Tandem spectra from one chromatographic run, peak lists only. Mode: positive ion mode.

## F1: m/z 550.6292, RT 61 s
peakList = {550.6268: 100, 298.3520: 18}

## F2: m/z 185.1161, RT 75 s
peakList = {144.9867: 100, 123.9918: 69, 134.9210: 25, 116.9081: 23, 145.9892: 21, 168.9604: 20, 167.9543: 17, 153.9924: 15, 153.9619: 12, 114.9862: 12}

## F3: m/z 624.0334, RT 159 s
peakList = {622.0286: 100, 540.0106: 12, 477.9936: 10, 393.9670: 10, 558.0199: 7, 475.9905: 6, 457.9837: 6, 209.0400: 6, 415.9709: 5, 337.0982: 5}

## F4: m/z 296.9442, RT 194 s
peakList = {139.0209: 100, 296.9465: 53, 140.9190: 38, 105.0678: 17, 141.0170: 13, 111.0277: 9, 140.0257: 9, 103.0555: 7, 295.1581: 6, 257.2476: 6}

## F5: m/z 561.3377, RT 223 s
peakList = {303.1545: 100, 285.1408: 20, 145.0226: 17, 304.1578: 17, 103.9832: 14, 217.0814: 12, 188.0761: 11, 131.0066: 8, 281.1732: 8, 207.0963: 7}

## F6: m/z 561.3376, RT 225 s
peakList = {303.1539: 100, 229.0791: 54, 285.1461: 35, 304.1566: 25, 217.0819: 12, 305.1664: 11, 145.0231: 10, 281.1732: 8, 103.9867: 8, 286.1432: 7}

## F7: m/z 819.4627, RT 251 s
peakList = {437.1927: 100, 405.2615: 39, 438.1982: 31, 406.2661: 9, 439.2017: 8, 345.2383: 7, 373.2336: 6, 819.4647: 5}

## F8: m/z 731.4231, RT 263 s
peakList = {359.2189: 100, 360.2234: 22, 395.1977: 13, 215.1059: 8, 397.1903: 8, 299.1983: 7, 257.1527: 6, 361.2296: 5, 285.1868: 5, 396.2009: 4}

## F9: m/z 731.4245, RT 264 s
peakList = {359.2203: 100, 360.2250: 23, 299.1976: 14, 395.1972: 13, 285.1859: 11, 396.1965: 11, 341.2079: 11, 342.2132: 9, 327.1933: 6, 361.2254: 6}

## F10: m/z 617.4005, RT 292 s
peakList = {331.1865: 100, 333.2028: 24, 332.1896: 22, 145.0225: 13, 217.0821: 13, 313.1745: 12, 205.0827: 11, 246.1577: 10, 188.0796: 8, 309.2024: 8}

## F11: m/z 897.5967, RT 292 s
peakList = {229.0750: 100, 611.3833: 99, 325.1695: 89, 343.1800: 74, 247.0862: 70, 211.0638: 46, 612.3870: 43, 479.2679: 38, 307.1574: 36, 383.1743: 27}

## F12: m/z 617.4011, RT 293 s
peakList = {331.1871: 100, 333.2028: 30, 332.1888: 21, 313.1746: 16, 246.1595: 16, 145.0237: 11, 217.0830: 9, 103.9858: 8, 309.2055: 7, 188.0794: 7}

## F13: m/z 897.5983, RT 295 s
peakList = {611.3835: 100, 343.1795: 97, 325.1694: 95, 229.0745: 78, 247.0855: 76, 612.3840: 44, 211.0642: 36, 479.2668: 35, 307.1577: 35, 383.1733: 31}

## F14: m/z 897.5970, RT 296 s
peakList = {325.1676: 100, 611.3799: 99, 247.0854: 80, 343.1786: 74, 229.0758: 65, 612.3862: 50, 211.0622: 36, 307.1579: 27, 479.2669: 26, 383.1742: 25}

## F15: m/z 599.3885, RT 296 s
peakList = {309.2036: 100, 310.2064: 87, 207.0986: 33, 313.1749: 31, 208.1023: 27, 149.0942: 23, 291.1942: 21, 311.2083: 19, 292.1961: 10, 314.1826: 7}

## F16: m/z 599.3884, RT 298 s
peakList = {309.2042: 100, 207.0994: 96, 310.2073: 86, 208.1038: 48, 311.2086: 24, 291.1932: 15, 313.1747: 10, 209.1027: 9, 292.1990: 5, 312.2113: 4}

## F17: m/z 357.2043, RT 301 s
peakList = {270.1594: 100, 229.1213: 62, 357.2035: 47, 287.1582: 23, 271.1618: 20, 190.0984: 12, 159.0775: 12, 269.1508: 11, 150.0634: 10, 230.1293: 9}

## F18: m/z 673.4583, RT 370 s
peakList = {359.2178: 100, 337.2342: 66, 191.0683: 44, 360.2218: 27, 149.0938: 18, 341.2105: 13, 231.0972: 9, 192.0765: 9, 361.1891: 9, 150.0932: 9}

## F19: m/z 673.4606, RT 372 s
peakList = {359.2187: 100, 191.0683: 53, 337.2350: 28, 360.2220: 18, 341.2071: 12, 338.2366: 7, 319.2224: 7, 361.2254: 7, 337.1021: 6, 245.1071: 5}

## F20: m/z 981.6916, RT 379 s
peakList = {667.4462: 100, 353.1998: 85, 247.0863: 74, 371.2105: 72, 229.0749: 63, 383.1733: 44, 211.0644: 43, 668.4500: 41, 335.1899: 39, 507.2986: 32}

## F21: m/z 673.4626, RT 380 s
peakList = {359.2178: 100, 337.2351: 63, 360.2232: 26, 151.0369: 19, 177.1256: 13, 341.2102: 13, 338.2378: 11, 361.2328: 8, 231.0989: 7, 191.0663: 7}

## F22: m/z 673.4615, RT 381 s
peakList = {359.2187: 100, 337.2342: 57, 151.0362: 28, 360.2222: 27, 177.1229: 14, 361.2315: 13, 338.2391: 10, 231.0977: 7, 175.1083: 7, 319.2235: 6}

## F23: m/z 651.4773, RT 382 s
peakList = {337.2351: 100, 338.2386: 18, 177.1251: 16, 178.1276: 5, 235.1295: 5, 207.0992: 4, 319.2281: 3, 337.1072: 3, 195.1356: 3, 166.0972: 2}

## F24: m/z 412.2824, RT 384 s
peakList = {337.2347: 100, 207.0993: 47, 412.2827: 12, 185.0799: 8, 319.2263: 6, 269.1736: 6, 338.2364: 5, 229.0798: 5, 284.1635: 5, 394.2797: 4}

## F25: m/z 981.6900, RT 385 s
peakList = {353.2000: 100, 229.0751: 54, 247.0862: 47, 335.1895: 45, 667.4457: 39, 371.2109: 28, 211.0639: 26, 507.2993: 25, 668.4468: 20, 354.2030: 18}

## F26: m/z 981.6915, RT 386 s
peakList = {353.1998: 100, 247.0851: 67, 667.4468: 67, 229.0753: 54, 507.2983: 51, 335.1906: 49, 371.2103: 43, 668.4471: 30, 383.1754: 28, 354.2036: 24}

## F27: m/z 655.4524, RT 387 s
peakList = {337.2342: 100, 338.2384: 80, 207.0993: 68, 208.1023: 21, 339.2401: 13, 341.2050: 11, 319.2245: 9, 209.1038: 9, 320.2297: 5, 222.1183: 3}

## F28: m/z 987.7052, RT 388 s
peakList = {359.2172: 100, 229.0802: 57, 673.4592: 47, 341.2050: 38, 360.2212: 26, 217.0830: 21, 674.4640: 16, 342.2128: 15, 675.4661: 9, 247.0828: 7}

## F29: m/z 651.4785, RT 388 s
peakList = {337.2357: 100, 207.0999: 54, 338.2384: 19, 208.1020: 6, 339.2406: 4, 337.1019: 3, 319.2244: 3, 235.1306: 2, 341.2042: 2}

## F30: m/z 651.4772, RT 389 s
peakList = {337.2350: 100, 207.0994: 56, 338.2378: 19, 177.1255: 12, 208.1021: 9, 649.4442: 8, 235.1294: 6, 335.1222: 4, 337.1049: 3, 341.2088: 3}

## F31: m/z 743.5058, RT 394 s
peakList = {429.2622: 100, 369.2403: 74, 430.2655: 28, 337.1036: 23, 370.2445: 15, 337.2368: 6, 309.2215: 5, 431.2715: 5, 338.1081: 5, 207.0995: 4}

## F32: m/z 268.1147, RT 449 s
peakList = {229.2168: 100, 247.2269: 32, 211.2030: 22, 172.0957: 18, 230.2176: 11, 186.1106: 8, 193.1944: 7, 117.0903: 6, 229.2583: 5, 137.1316: 5}

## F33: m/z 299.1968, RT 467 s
peakList = {299.1962: 100, 238.2243: 10, 164.1487: 6, 237.2227: 5, 253.2571: 4, 221.2166: 4, 121.1028: 4, 111.0820: 3, 255.2307: 3, 219.2145: 2}

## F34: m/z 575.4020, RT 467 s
peakList = {299.1963: 100, 575.4024: 80, 323.1971: 18, 300.2011: 12, 301.2039: 11, 324.1936: 5}

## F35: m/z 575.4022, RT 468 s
peakList = {299.1956: 100, 575.4017: 48, 300.1969: 23, 323.1954: 14, 235.1278: 10, 236.1264: 5, 320.1168: 5}

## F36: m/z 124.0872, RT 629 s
peakList = {124.0869: 100, 107.0602: 9}

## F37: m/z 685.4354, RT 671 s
peakList = {685.4346: 100, 683.4630: 3}

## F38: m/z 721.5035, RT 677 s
peakList = {685.4332: 100, 721.5027: 52, 663.4521: 18, 495.2659: 14, 439.1960: 9, 551.3179: 6, 496.2711: 5, 686.4527: 4, 664.4481: 4}

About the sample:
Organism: Cyanobacteria
Acquired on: maXis
Data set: Cyanobacteria Plate 32 33 34
MassIVE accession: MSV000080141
